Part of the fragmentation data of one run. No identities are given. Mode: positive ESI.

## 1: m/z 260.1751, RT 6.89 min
peak_mz, RA
175.0592, 1.00
147.0666, 0.91
221.9902, 0.56
222.2245, 0.55
165.1621, 0.47
129.8926, 0.46
234.2923, 0.46
225.1436, 0.45
188.0638, 0.42
97.9937, 0.41
178.9973, 0.41
250.0466, 0.41
190.0819, 0.38
258.2454, 0.37
176.0627, 0.36
200.0749, 0.35
203.0946, 0.35
258.1783, 0.35

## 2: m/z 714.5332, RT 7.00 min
peak_mz, RA
577.5178, 1.00
578.5210, 0.28
575.4970, 0.23
282.2776, 0.15
415.2140, 0.08
120.9676, 0.08
158.0128, 0.07
176.0258, 0.07
577.1701, 0.07
135.1184, 0.07
551.5007, 0.07
593.7670, 0.06
109.1047, 0.06
352.9556, 0.06
355.9410, 0.06
133.9833, 0.06
508.6836, 0.06
111.1173, 0.06

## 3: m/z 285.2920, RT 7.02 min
peak_mz, RA
186.0531, 1.00
111.1157, 0.55
175.0654, 0.55
176.0698, 0.48
188.0687, 0.43
265.2527, 0.43
77.0798, 0.37
159.0678, 0.35
160.0727, 0.34
199.1664, 0.34
121.1032, 0.33
257.1020, 0.33
75.9590, 0.32
125.1320, 0.32
189.0785, 0.32
283.2201, 0.32
227.1602, 0.32
56.0261, 0.30

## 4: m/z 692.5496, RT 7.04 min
peak_mz, RA
551.5046, 1.00
552.5039, 0.49
549.4873, 0.15
550.4885, 0.11
553.5074, 0.11
313.2802, 0.11
282.2789, 0.10
309.1971, 0.08
505.7440, 0.08
448.0151, 0.08
455.3090, 0.08
509.2445, 0.08
447.1354, 0.07
548.9057, 0.07
252.8197, 0.07
536.4014, 0.07
551.6874, 0.07
250.7392, 0.07

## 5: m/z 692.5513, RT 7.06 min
peak_mz, RA
551.5067, 1.00
552.5025, 0.48
549.4893, 0.43
282.2745, 0.24
313.2730, 0.21
550.4893, 0.14
553.5064, 0.11
466.9344, 0.09
109.0996, 0.08
551.5818, 0.08
283.2765, 0.08
133.9857, 0.08
626.8931, 0.08
662.9811, 0.08
288.9446, 0.08
454.2889, 0.08
454.9401, 0.08
283.8235, 0.07

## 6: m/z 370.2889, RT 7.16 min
peak_mz, RA
172.0771, 1.00
159.0673, 0.98
309.2018, 0.69
352.2607, 0.40
348.1610, 0.33
175.0680, 0.28
84.9536, 0.25
143.1035, 0.25
239.1593, 0.25
174.0529, 0.23
198.0896, 0.22
280.0714, 0.22
214.1691, 0.21
159.1276, 0.21
309.3194, 0.21
175.1503, 0.20
304.9504, 0.20
95.0847, 0.20

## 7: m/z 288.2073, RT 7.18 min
peak_mz, RA
175.0602, 1.00
286.1799, 0.79
186.0542, 0.70
147.0660, 0.44
188.0749, 0.37
286.3066, 0.31
102.0225, 0.22
202.0848, 0.21
259.1800, 0.19
280.8013, 0.19
278.9341, 0.19
259.8338, 0.18
159.9671, 0.18
78.0278, 0.17
245.9610, 0.17
140.1086, 0.17
94.0709, 0.16
176.0656, 0.16

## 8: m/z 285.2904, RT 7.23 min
peak_mz, RA
175.0605, 1.00
186.0528, 0.64
188.0681, 0.35
122.1170, 0.27
101.9301, 0.25
147.0724, 0.24
245.7645, 0.23
172.0807, 0.22
200.0666, 0.21
200.8581, 0.21
127.1186, 0.20
228.8909, 0.20
222.1772, 0.20
168.0823, 0.19
266.2845, 0.19
176.8901, 0.18
248.2536, 0.18
268.3012, 0.18

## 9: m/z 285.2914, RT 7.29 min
peak_mz, RA
175.0628, 1.00
188.0683, 0.62
186.0518, 0.53
202.0836, 0.49
187.0619, 0.35
199.0601, 0.34
170.8873, 0.31
135.0030, 0.31
268.3009, 0.30
176.0689, 0.30
203.0350, 0.30
138.9053, 0.29
163.9549, 0.27
174.0593, 0.26
265.1393, 0.26
145.9498, 0.25
147.0720, 0.25
182.0634, 0.25

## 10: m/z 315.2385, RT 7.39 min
peak_mz, RA
313.3550, 1.00
313.2159, 0.67
296.3345, 0.59
188.1214, 0.50
175.0612, 0.46
170.0926, 0.42
307.1682, 0.42
149.0623, 0.41
159.9421, 0.40
183.1230, 0.39
204.1994, 0.39
222.7442, 0.39
226.9599, 0.38
150.9337, 0.36
132.8367, 0.35
144.0430, 0.35
297.3449, 0.35
301.0962, 0.35

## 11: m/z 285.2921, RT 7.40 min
peak_mz, RA
186.0552, 1.00
175.0605, 0.79
188.0727, 0.50
174.0556, 0.43
265.1495, 0.42
146.0591, 0.41
165.1010, 0.41
171.0124, 0.34
147.0699, 0.33
283.2696, 0.33
249.1197, 0.31
180.0719, 0.29
187.0559, 0.29
125.1322, 0.28
229.2193, 0.28
176.0708, 0.26
119.9894, 0.26
75.0342, 0.25

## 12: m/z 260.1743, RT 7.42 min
peak_mz, RA
175.0619, 1.00
188.0738, 0.36
147.0683, 0.36
197.8833, 0.28
254.7122, 0.28
162.0096, 0.24
230.1119, 0.24
158.9673, 0.24
214.9302, 0.24
120.0461, 0.23
211.9161, 0.23
258.1947, 0.23
258.1076, 0.23
159.0677, 0.21
176.0696, 0.21
189.0790, 0.20
71.9945, 0.20
202.1151, 0.20

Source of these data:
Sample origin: Pseudomonas
MS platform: maXis
Study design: Pseudomonas isolates from human cystic fibrosis lungs were cultured and extracted with ethyl acetate or methanol for metabolomics. Controls are solvent or medium blanks. The design compares extraction solvents across isolates.
Preparation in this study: Bacterial cultures extracted with ethyl acetate or methanol; LC-MS on a maXis qTOF.
Extract: methanol
Title: Pseudomonas Isolates HumanLung CF
